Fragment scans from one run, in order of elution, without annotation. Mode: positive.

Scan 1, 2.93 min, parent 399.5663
strong (>30%): 129.106
medium (5-30%): 120.084 110.074 84.083 226.162 231.131 130.054 310.186 216.141 70.067 130.109 217.141 84.047 86.099 266.169 226.126 240.142
weak (<5%): 186.133 72.083 103.057 136.080 272.170

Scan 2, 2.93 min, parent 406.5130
strong (>30%): 129.106 84.083 120.084
medium (5-30%): 86.099 136.079 240.142 132.106 216.105 197.171 355.184 130.109 268.150 112.090 372.212 275.159 226.126 152.149 121.088 115.090 241.142
weak (<5%): 186.133 84.047

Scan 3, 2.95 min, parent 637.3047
strong (>30%): 350.183 217.089 185.098
medium (5-30%): 253.127 351.186 157.102 288.129 421.223 189.093 169.103 312.130 332.172 637.304
weak (<5%): 166.092 70.067 141.107 256.137 385.185 218.092 171.082 254.130 422.226

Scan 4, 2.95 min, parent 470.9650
strong (>30%): 173.134 372.236 129.106 226.126 86.099
medium (5-30%): 258.154 216.104 216.141 257.170 187.115 198.131 337.199 275.180 169.140 201.129 115.090 136.079 197.134 373.239 84.083 105.069 174.137

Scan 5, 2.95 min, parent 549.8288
strong (>30%): 129.106 284.149 244.174
medium (5-30%): 256.153 127.090 355.210 175.096 397.237 525.300 84.083 354.225 285.152 159.097 125.074 272.185 147.116 260.151 448.787 130.109 549.829 372.236 485.326

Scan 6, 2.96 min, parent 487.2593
strong (>30%): 136.080
medium (5-30%): 181.103 129.106 292.139 407.207 390.180 226.126 147.048 137.083 119.053 240.143 239.158 182.088 293.125 404.243 120.084 165.060
weak (<5%): 91.057 198.130 387.216 369.205 247.116

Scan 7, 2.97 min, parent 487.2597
strong (>30%): 136.080
medium (5-30%): 181.103 129.106 292.139 390.180 407.207 226.126 137.083 147.049 119.053 240.143 293.125 239.158 182.088 120.084 165.060 404.244
weak (<5%): 91.057 198.130 115.090 369.206 387.217

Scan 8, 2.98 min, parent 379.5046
strong (>30%): 129.106 253.174 136.080 84.083 130.054 84.047
medium (5-30%): 86.099 270.202 225.178 148.065 115.090 70.068 185.109 102.058 193.140 211.152 254.175 226.126 152.149 242.195 210.166 120.084

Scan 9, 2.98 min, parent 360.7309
strong (>30%): 129.106
medium (5-30%): 84.084 230.158 70.067 136.080 329.228 229.164 256.176 86.099 311.218 279.142 210.169 130.108 165.060 254.158 110.073 120.084 270.189 91.057 294.192 181.142 169.141

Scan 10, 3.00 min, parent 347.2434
strong (>30%): 129.106 253.175 84.084 136.080
medium (5-30%): 270.202 86.099 225.179 185.109 70.067 84.047 115.090 254.177 193.140 138.132 183.155 211.151 210.167 132.106 112.090 257.138 197.135 130.109

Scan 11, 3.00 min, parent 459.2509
strong (>30%): 129.106 136.080 253.175 84.083
medium (5-30%): 110.075 223.163 270.203 400.317 86.099 165.059 340.199 182.088 115.090 70.067 225.179 226.126 178.140 197.136 251.159 361.212 292.177 119.053

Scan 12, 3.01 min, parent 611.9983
strong (>30%): 223.164 110.074 411.741 376.204 251.159 361.211 492.760 136.080
medium (5-30%): 129.106 412.244 376.705 493.263 182.087 425.741 379.222 453.225 240.143 611.999 356.170 178.139 239.111 318.688

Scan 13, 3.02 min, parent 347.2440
strong (>30%): 129.107 253.176 84.084 136.080
medium (5-30%): 86.099 270.203 225.179 70.068 84.047 185.110 115.090 183.156 193.141 254.177 210.168 211.153 132.107 138.132 120.085 112.090 130.109 257.138

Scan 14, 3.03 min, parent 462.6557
strong (>30%): 129.107 253.175 84.084 136.080
medium (5-30%): 270.202 400.318 86.100 340.199 115.090 254.177 193.141 225.179 132.106 70.068 226.127 292.176 242.196 185.109 130.110 320.249 242.160 183.156

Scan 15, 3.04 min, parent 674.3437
strong (>30%): 428.267 183.156 218.121 339.215 200.110 344.141 201.095 211.152 247.084 129.107 219.088
medium (5-30%): 429.269 357.226 171.082 202.090 411.240 285.130 70.068 228.181 340.217 345.144 285.166

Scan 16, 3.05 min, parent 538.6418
strong (>30%): 299.219 129.107 201.095 200.111 136.080 497.266 183.156 84.084 528.305 233.137 281.209 480.240 396.276 200.147 528.808 84.047
medium (5-30%): 271.223 101.074 182.136 261.134 282.193 70.068

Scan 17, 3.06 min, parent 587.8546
strong (>30%): 550.002 519.335 549.667 355.175 226.127 231.133 86.100 110.075 431.946 550.335 488.821 506.652 422.280 491.339 102.059 244.102 136.080 583.026 506.986 251.165 582.691 463.963

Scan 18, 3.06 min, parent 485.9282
strong (>30%): 129.107 130.054 147.082
medium (5-30%): 136.081 86.099 240.144 439.764 169.103 84.084 84.047 141.107 384.246 101.075 200.147 260.171 375.731 425.766 440.265 182.088 165.061 70.067 130.110

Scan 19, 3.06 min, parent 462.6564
strong (>30%): 229.163 129.107 253.177 157.103 120.085 86.100 136.081
medium (5-30%): 84.084 70.067 110.075 205.108 340.201 400.318 132.105 173.133 115.091 183.155 193.140 230.165 243.145 130.107 292.176

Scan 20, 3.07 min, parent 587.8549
strong (>30%): 519.336 549.668 355.176 550.003 226.128 231.133 86.100 110.075 422.281 550.338 491.339 431.947 506.652 506.987 488.820 102.059 244.103 251.166 582.693 583.027 229.128 294.157

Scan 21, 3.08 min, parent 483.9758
strong (>30%): 129.107 130.055 147.081
medium (5-30%): 86.100 169.104 240.144 141.107 84.047 439.763 84.084 130.110 200.147 260.171 101.075 384.244 136.080 425.764 440.266 375.733 70.068 215.147 361.735

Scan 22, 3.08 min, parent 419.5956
strong (>30%): 129.107 226.127 84.084 86.100
medium (5-30%): 197.173 136.081 209.100 157.139 214.199 400.272 198.131 115.090 357.229 229.128 155.088 127.092 132.106 227.129 264.145 337.164 300.169 246.134

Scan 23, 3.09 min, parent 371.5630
strong (>30%): 129.107 284.151 256.154 199.115 159.097 258.192 257.160 70.068 197.136 146.123 84.084
medium (5-30%): 125.075 144.107 161.134 369.226 127.091 86.099 130.070 272.185 227.112 208.116 181.104

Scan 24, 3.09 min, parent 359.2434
strong (>30%): 136.081 86.099 155.123 200.147 120.085 141.107 129.106 130.054
medium (5-30%): 183.118 132.108 138.096 84.083 84.046 171.122 201.132 227.114 121.088 102.059 98.028 166.095 113.111 119.051

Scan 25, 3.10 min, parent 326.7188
strong (>30%): 244.139 147.082 169.140 130.055 185.172 70.068 86.099 227.112 213.168
medium (5-30%): 72.084 197.136 84.047 211.152 183.156 245.143 170.143 148.086 186.176 310.226 282.229 115.091 131.058

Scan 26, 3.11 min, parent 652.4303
strong (>30%): 244.139
medium (5-30%): 310.225 169.140 440.269 213.169 245.142 197.137 147.082 185.173 251.161
weak (<5%): 409.298 227.112 441.271 129.107 311.228 110.076

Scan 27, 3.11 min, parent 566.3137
strong (>30%): 129.107 136.081 182.089 86.100 240.144 215.147 373.189 165.061 492.762 156.083 226.128 239.160 242.159
medium (5-30%): 70.068 110.075 263.150 356.171 84.084 239.113 131.123 484.228 470.254

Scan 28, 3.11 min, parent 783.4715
strong (>30%): 783.472 646.916 555.335 647.415 549.669 550.004 355.175 740.101 244.103 246.155 229.128 739.768 226.127 519.336
medium (5-30%): 777.462 550.335 583.028 582.692 777.799 701.421 228.143 759.477

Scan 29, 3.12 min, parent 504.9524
strong (>30%): 129.107 136.081 233.138 86.099
medium (5-30%): 261.134 84.084 147.082 129.071 182.089 120.086 130.055 70.068 165.061 258.120 84.047 240.144 240.108 239.160 424.204 226.129 257.172 169.104

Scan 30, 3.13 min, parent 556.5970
strong (>30%): 173.136 226.128 129.107 400.248 383.221
medium (5-30%): 198.132 201.132 216.107 216.144 169.140 175.126 425.269 115.091 86.100 354.229 233.138 70.068 286.164 240.145 524.342 174.139 239.160

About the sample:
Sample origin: Mus musculus
Mass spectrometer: impact
This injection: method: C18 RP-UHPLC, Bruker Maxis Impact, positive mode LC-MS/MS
